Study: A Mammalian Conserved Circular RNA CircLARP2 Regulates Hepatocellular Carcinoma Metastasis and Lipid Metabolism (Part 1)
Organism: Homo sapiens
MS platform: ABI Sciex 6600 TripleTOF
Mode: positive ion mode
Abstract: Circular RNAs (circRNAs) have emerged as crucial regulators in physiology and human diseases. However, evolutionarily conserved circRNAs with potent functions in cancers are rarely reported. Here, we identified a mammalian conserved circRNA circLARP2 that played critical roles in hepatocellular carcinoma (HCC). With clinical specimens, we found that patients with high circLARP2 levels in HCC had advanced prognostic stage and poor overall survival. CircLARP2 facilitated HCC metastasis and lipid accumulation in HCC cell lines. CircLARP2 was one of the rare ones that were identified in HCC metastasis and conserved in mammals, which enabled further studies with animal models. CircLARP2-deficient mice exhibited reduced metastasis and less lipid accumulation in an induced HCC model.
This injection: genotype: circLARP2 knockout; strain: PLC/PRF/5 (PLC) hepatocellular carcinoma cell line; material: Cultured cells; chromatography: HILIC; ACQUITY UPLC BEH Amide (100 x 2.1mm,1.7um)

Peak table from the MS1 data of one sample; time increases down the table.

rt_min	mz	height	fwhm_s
1.77	244.262	7.4e3	7
1.80	267.144	1.6e4	21
1.80	459.276	5.4e3	13
1.80	168.065	4.7e3	17
1.80	357.088	3.0e3	7
1.81	214.253	5.8e3	6
1.81	74.059	4.0e3	10
1.82	330.244	3.8e3	14
1.83	350.290	3.1e3	7
1.84	329.111	2.1e3	52
1.86	246.205	7.2e3	7
1.86	172.085	2.9e3	32
1.86	794.598	2.1e3	23
1.87	300.289	1.1e4	6
1.87	348.311	3.4e3	9
1.87	132.043	3.1e3	45
1.87	221.090	2.9e3	57
1.88	175.086	7.3e3	85
1.88	135.063	3.4e3	28
1.88	368.424	2.3e3	6
1.88	332.329	2.1e3	7
1.89	790.569	3.3e3	24
1.89	125.070	2.2e3	21
1.90	369.131	4.6e3	16
1.90	280.263	3.9e3	8
1.90	208.169	2.8e3	12
1.92	171.083	1.6e4	31
1.92	244.190	6.7e3	13
1.92	60.044	3.2e3	45
1.93	266.171	5.9e3	12
1.93	304.298	5.5e3	4
1.93	254.247	2.3e3	14
1.93	832.579	2.3e3	20
1.94	806.565	7.0e3	18
1.94	503.304	2.7e3	14
1.95	312.364	6.4e3	6
1.95	807.565	3.3e3	7
1.95	768.581	2.8e3	19
1.95	81.044	2.7e3	68
1.96	124.086	8.5e3	55
